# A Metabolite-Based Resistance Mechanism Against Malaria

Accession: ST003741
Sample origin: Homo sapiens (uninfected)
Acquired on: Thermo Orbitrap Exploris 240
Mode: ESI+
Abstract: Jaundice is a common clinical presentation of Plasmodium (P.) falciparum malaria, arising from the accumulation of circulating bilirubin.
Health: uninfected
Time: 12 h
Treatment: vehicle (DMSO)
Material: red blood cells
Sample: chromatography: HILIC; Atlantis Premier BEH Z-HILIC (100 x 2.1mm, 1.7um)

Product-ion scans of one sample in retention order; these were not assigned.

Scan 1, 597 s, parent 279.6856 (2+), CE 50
71.857 24
75.948 22
76.436 22
78.027 21
84.081 42
120.081 36
152.133 25
168.223 24
187.110 24
194.452 25
206.152 35
279.686 100
307.371 27
478.654 26

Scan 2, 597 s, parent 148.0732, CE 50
57.053 2
84.044 35
85.048 100
103.058 3
130.050 4
131.053 55

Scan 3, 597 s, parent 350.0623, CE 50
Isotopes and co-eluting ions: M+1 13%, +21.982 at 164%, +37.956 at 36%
116.999 100
117.982 60
125.929 32
160.004 50
271.037 30
288.725 31
300.083 26

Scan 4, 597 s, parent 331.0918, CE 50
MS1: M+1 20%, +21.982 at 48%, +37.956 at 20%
56.965 31
59.909 25
124.007 100
142.017 88
185.024 43
203.034 54
226.050 40

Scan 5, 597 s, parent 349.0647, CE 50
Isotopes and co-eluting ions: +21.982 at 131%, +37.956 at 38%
73.918 15
116.001 25
159.006 100
200.033 24
293.872 16

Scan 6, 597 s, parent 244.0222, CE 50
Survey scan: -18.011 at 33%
62.244 95
74.657 67
80.897 70
130.705 64
159.006 100

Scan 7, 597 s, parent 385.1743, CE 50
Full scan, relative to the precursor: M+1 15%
81.949 60
113.857 58
197.781 54
239.108 100

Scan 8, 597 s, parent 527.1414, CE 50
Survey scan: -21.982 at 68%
184.851 10
191.040 100
357.154 12
479.536 13

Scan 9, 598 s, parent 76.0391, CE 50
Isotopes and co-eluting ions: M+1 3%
50.569 39
68.101 42
71.451 35
76.039 100

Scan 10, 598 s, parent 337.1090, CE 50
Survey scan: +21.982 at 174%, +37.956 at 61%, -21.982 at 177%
68.769 87
69.684 83
70.496 87
84.252 76
104.388 96
112.883 82
116.628 83
132.056 99
168.315 94
191.040 100
228.428 91

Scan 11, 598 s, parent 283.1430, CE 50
51.078 70
68.296 77
89.060 100
108.835 75
236.801 88

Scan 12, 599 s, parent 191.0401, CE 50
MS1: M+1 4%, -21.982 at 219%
44.073 8
44.265 7
54.392 7
94.297 8
173.030 22
173.279 8
191.041 100

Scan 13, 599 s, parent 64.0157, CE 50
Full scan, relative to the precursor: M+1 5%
41.303 75
45.107 75
45.741 71
46.617 100
55.821 80
59.249 77

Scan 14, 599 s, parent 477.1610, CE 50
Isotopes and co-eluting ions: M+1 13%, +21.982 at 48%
56.196 50
91.293 61
115.323 58
124.007 100
145.729 56
267.393 61
331.092 70

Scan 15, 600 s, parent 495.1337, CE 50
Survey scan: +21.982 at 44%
69.764 92
74.858 83
86.530 82
88.764 86
127.590 100
160.753 91
388.024 99

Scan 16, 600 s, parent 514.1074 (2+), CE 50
195.991 50
240.989 59
261.785 40
276.199 50
324.049 100
369.046 71

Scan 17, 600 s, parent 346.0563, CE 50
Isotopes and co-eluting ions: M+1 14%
78.068 36
128.987 100
147.011 38
155.998 47
197.025 37
294.045 40

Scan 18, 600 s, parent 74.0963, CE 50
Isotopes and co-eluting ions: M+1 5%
46.065 11
74.096 100

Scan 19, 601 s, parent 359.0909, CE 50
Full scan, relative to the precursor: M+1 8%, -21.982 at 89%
173.031 9
191.040 100
291.315 8
330.386 7

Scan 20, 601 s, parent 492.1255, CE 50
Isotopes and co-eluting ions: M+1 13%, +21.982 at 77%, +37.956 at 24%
128.987 100
155.998 69
191.092 58
409.958 58

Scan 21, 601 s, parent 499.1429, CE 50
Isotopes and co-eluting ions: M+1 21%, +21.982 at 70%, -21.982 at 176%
65.210 47
181.637 60
297.320 43
353.075 100

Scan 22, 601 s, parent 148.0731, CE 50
57.053 3
84.044 41
85.048 100
102.074 4
103.059 2
130.050 4
131.053 54

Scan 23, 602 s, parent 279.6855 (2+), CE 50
68.221 25
84.080 39
88.668 20
107.302 20
120.081 24
147.743 22
186.282 20
206.653 22
279.686 100

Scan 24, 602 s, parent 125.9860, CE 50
62.029 20
108.044 100
109.014 19

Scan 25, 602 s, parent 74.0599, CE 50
46.065 100
74.060 6

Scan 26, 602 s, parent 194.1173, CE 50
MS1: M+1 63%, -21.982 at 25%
58.065 27
107.049 26
135.044 100
194.117 67

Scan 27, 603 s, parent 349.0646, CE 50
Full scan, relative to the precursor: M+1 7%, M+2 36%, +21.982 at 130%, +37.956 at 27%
75.927 21
116.001 34
159.007 100
177.018 18

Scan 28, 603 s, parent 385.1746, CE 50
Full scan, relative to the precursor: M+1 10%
91.975 84
162.830 80
204.874 100
301.342 87

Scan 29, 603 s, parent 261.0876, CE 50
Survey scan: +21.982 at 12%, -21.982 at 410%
124.801 100
125.811 85

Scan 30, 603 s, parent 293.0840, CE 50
50.248 83
55.634 96
73.894 85
86.442 76
94.573 84
111.398 83
111.908 85
125.658 76
179.291 85
240.364 83
245.533 92
293.087 100

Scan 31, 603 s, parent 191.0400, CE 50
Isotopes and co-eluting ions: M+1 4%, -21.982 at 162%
60.081 14
105.963 11
173.031 13
191.041 100

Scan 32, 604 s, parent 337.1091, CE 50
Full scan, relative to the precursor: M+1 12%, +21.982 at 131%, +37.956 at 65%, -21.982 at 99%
95.131 71
265.987 100

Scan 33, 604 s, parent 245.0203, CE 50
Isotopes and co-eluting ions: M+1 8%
95.809 56
116.998 69
117.982 100
174.930 51

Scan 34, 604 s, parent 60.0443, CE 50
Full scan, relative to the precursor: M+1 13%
42.034 2
43.018 33
49.667 1
53.144 1
60.044 100

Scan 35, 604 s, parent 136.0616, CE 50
107.005 11
136.062 100

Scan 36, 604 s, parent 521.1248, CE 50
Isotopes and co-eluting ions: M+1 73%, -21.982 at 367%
78.974 42
196.034 44
205.837 48
353.074 100

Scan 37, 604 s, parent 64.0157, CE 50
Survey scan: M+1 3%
43.982 98
52.403 100
55.430 94

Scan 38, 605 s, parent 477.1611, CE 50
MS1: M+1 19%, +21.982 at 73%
56.539 94
56.919 83
135.882 100

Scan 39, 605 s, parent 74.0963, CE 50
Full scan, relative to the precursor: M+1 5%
46.065 11
74.096 100

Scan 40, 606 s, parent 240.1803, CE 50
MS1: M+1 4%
51.502 99
65.809 86
93.047 97
100.846 96
101.576 89
102.012 100
